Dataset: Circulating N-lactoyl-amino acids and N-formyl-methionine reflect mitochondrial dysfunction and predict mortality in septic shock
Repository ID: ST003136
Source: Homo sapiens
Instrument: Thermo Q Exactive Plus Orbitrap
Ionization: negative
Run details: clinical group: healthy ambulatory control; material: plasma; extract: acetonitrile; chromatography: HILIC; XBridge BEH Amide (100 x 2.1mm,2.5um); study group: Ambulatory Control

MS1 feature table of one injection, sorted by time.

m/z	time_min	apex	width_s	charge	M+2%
384.080	4.36	6.8e4	5	-	-
161.009	4.36	6.0e4	24	-	-
300.930	4.36	5.6e4	9	-	-
132.038	4.36	4.9e4	17	-	-
325.040	4.36	3.6e4	6	-	-
262.929	4.36	3.5e4	27	-	-
504.938	4.36	2.8e4	6	-	-
380.937	4.36	2.6e4	7	-	-
218.103	4.38	7.2e5	5	1	-
389.021	4.38	3.4e5	7	-	-
139.026	4.38	3.2e5	9	-	-
184.013	4.38	2.5e5	9	-	-
96.021	4.38	2.2e5	9	-	-
97.005	4.38	2.1e5	9	-	-
204.998	4.38	1.8e5	9	-	-
265.019	4.38	1.6e5	10	-	-
367.039	4.38	1.2e5	5	-	-
74.025	4.38	1.2e5	24	-	-
347.022	4.38	9.0e4	10	-	-
322.978	4.38	7.6e4	9	-	-
267.994	4.38	6.9e4	7	-	-
268.991	4.38	6.1e4	7	-	-
308.983	4.38	6.0e4	7	-	-
369.004	4.38	6.0e4	6	-	-
300.952	4.38	5.9e4	6	-	-
222.013	4.38	5.1e4	10	-	-
122.000	4.38	4.9e4	11	-	-
186.987	4.38	4.8e4	6	-	-
448.977	4.38	4.3e4	5	-	-
426.962	4.38	4.1e4	10	-	-
404.995	4.38	4.1e4	5	-	-
106.986	4.38	4.1e4	12	-	-
404.981	4.38	3.9e4	9	-	-
90.992	4.38	3.7e4	7	-	-
390.986	4.38	3.3e4	6	-	-
429.025	4.38	3.3e4	10	-	-
166.002	4.38	3.0e4	9	-	-
284.268	4.38	2.7e4	13	-	-
146.046	4.40	4.2e5	6	-	-
613.360	4.40	8.3e4	6	-	-
415.198	4.40	6.1e4	7	-	-
344.959	4.40	5.7e4	13	-	-
287.001	4.40	3.7e4	9	-	-
304.016	4.40	3.5e4	10	-	-
243.995	4.40	3.4e4	7	-	-
237.113	4.40	3.0e4	5	-	-
161.992	4.40	2.8e4	9	-	-
219.078	4.42	1.9e5	7	-	-
216.088	4.42	7.0e4	9	-	-
225.113	4.42	3.7e4	16	-	-
142.051	4.44	3.0e5	6	-	-
170.080	4.44	2.4e5	6	-	-
158.082	4.44	2.1e5	7	-	-
131.084	4.44	1.8e5	7	-	-
214.070	4.44	4.8e4	7	-	-
235.072	4.44	4.3e4	9	-	-
138.988	4.44	3.5e4	27	-	-
212.090	4.46	5.7e5	7	1	-
124.002	4.46	3.4e5	39	-	-
188.046	4.46	2.6e5	7	-	-
252.083	4.46	1.3e5	6	-	-
283.164	4.46	1.1e5	6	-	-
190.043	4.46	1.0e5	7	-	-
156.965	4.46	8.7e4	31	-	-
195.075	4.46	6.1e4	5	-	-
294.094	4.46	6.1e4	6	-	-
172.062	4.46	5.4e4	18	-	-
215.065	4.46	4.8e4	6	-	-
334.086	4.46	4.7e4	5	-	-
280.979	4.46	4.7e4	27	-	-
233.026	4.46	4.4e4	5	-	-
220.029	4.46	3.5e4	11	-	-
320.914	4.46	3.4e4	23	-	-
157.050	4.46	3.2e4	48	-	-
156.067	4.46	2.9e4	26	-	-
98.976	4.46	2.5e4	25	-	-
116.972	4.48	4.6e5	16	-	-
222.937	4.48	1.2e5	33	-	-
137.035	4.48	1.2e5	4	-	-
146.082	4.48	1.1e5	5	-	-
238.968	4.48	4.5e4	24	-	-
198.976	4.48	4.5e4	30	-	-
224.934	4.48	3.9e4	29	-	-
180.926	4.48	3.3e4	17	-	-
152.996	4.50	2.9e5	5	-	-
161.065	4.50	2.4e5	5	-	-
218.020	4.50	8.7e4	5	-	-
282.156	4.50	8.2e4	5	-	-
227.129	4.50	8.0e4	11	-	-
117.929	4.50	6.8e4	28	-	-
253.119	4.50	6.7e4	6	-	-
304.940	4.50	6.5e4	21	-	-
351.177	4.50	6.0e4	5	-	-
320.971	4.50	5.6e4	27	-	-
410.988	4.50	4.2e4	17	-	-
204.913	4.50	3.9e4	21	-	-
386.943	4.50	3.1e4	10	-	-
114.935	4.50	2.9e4	42	-	-
194.067	4.50	2.7e4	5	-	-
344.933	4.50	2.5e4	9	-	-
283.078	4.52	3.4e5	9	-	-
133.051	4.52	2.2e5	5	-	-
211.082	4.52	1.4e5	6	-	-
220.083	4.52	8.3e4	11	-	-
141.022	4.52	4.6e4	12	-	-
264.086	4.52	4.1e4	5	-	-
188.939	4.52	3.6e4	27	-	-
114.934	4.52	3.0e4	22	-	-
93.046	4.54	5.4e5	7	-	-
144.067	4.54	4.8e5	6	1	-
74.025	4.54	4.5e5	7	-	-
300.112	4.54	2.6e5	6	-	-
173.994	4.54	8.5e4	5	-	-
200.043	4.54	7.4e4	12	-	-
249.079	4.54	6.1e4	6	-	-
215.129	4.54	5.7e4	6	-	-
220.021	4.54	5.0e4	5	-	-
193.035	4.54	4.2e4	13	-	-
301.120	4.54	3.2e4	6	-	-
371.105	4.54	3.0e4	7	-	-
150.040	4.56	5.5e5	10	1	-
230.047	4.56	5.4e5	9	1	5
206.002	4.56	5.1e5	7	1	36
319.077	4.56	4.9e5	6	1	-
369.134	4.56	4.1e5	11	1	-
188.036	4.56	4.0e5	7	-	-
159.011	4.56	2.4e5	4	-	-
233.021	4.56	2.1e5	6	-	-
100.041	4.56	1.8e5	11	-	-
270.039	4.56	1.4e5	7	-	-
322.009	4.56	1.4e5	10	-	-
171.041	4.56	1.0e5	6	-	-
173.026	4.56	9.8e4	5	-	-
287.068	4.56	9.4e4	5	-	-
138.017	4.56	9.2e4	6	-	-
312.050	4.56	8.1e4	7	-	-
176.036	4.56	6.8e4	4	-	-
352.043	4.56	6.5e4	7	-	-
157.037	4.56	6.5e4	16	-	-
155.046	4.56	6.5e4	11	-	-
198.038	4.56	6.4e4	5	-	-
120.997	4.56	6.2e4	10	-	-
279.089	4.56	6.0e4	7	-	-
213.113	4.56	5.1e4	5	-	-
155.033	4.56	4.8e4	5	-	-
176.056	4.56	4.6e4	13	-	-
233.057	4.56	4.2e4	11	-	-
288.006	4.56	3.9e4	6	-	-
142.999	4.56	3.7e4	22	-	-
94.030	4.56	3.5e4	29	-	-
140.035	4.56	3.5e4	33	-	-
286.087	4.56	3.5e4	5	-	-
136.052	4.56	3.4e4	36	-	-
227.005	4.56	3.4e4	16	-	-
418.014	4.56	3.3e4	6	-	-
149.041	4.56	3.2e4	9	-	-
370.009	4.56	3.1e4	5	-	-
211.052	4.56	3.0e4	6	-	-
223.138	4.56	3.0e4	14	-	-
327.998	4.56	3.0e4	5	-	-
242.104	4.56	2.8e4	11	-	-
258.075	4.58	7.0e5	5	1	32
145.014	4.58	5.3e5	6	-	-
260.023	4.58	5.3e5	10	1	-
102.020	4.58	4.3e5	10	-	-
222.098	4.58	3.2e5	6	-	-
282.005	4.58	2.3e5	10	-	-
285.094	4.58	1.1e5	5	-	-
371.149	4.58	1.0e5	7	-	-
232.026	4.58	8.2e4	7	-	-
340.125	4.58	5.6e4	10	-	-
365.120	4.58	5.5e4	5	-	-
394.053	4.58	5.3e4	6	-	-
336.011	4.58	4.4e4	7	-	-
290.068	4.58	3.8e4	5	-	-
213.032	4.58	3.6e4	7	-	-
321.998	4.58	3.6e4	7	-	-
434.046	4.58	2.8e4	6	-	-
236.953	4.58	2.7e4	17	-	-
199.007	4.58	2.6e4	7	-	-
132.030	4.60	1.9e5	11	-	-
223.020	4.60	1.8e5	26	-	-
82.030	4.60	1.3e5	10	-	-
345.016	4.60	6.9e4	19	-	-
220.945	4.60	6.2e4	24	-	-
364.009	4.60	4.0e4	9	-	-
297.979	4.60	3.6e4	7	-	-
89.053	4.60	2.6e4	6	-	-
255.088	4.62	2.5e5	5	-	-
157.025	4.62	1.8e5	5	-	-
259.013	4.62	7.3e4	6	-	-
147.066	4.62	7.2e4	6	-	-
141.023	4.62	5.3e4	15	-	-
368.977	4.62	5.0e4	19	-	-
196.983	4.62	3.5e4	21	-	-
132.997	4.62	2.6e4	7	-	-
199.059	4.64	2.5e5	13	-	-
156.053	4.64	2.0e5	12	-	-
113.036	4.64	1.2e5	7	-	-
187.109	4.64	6.0e4	6	-	-
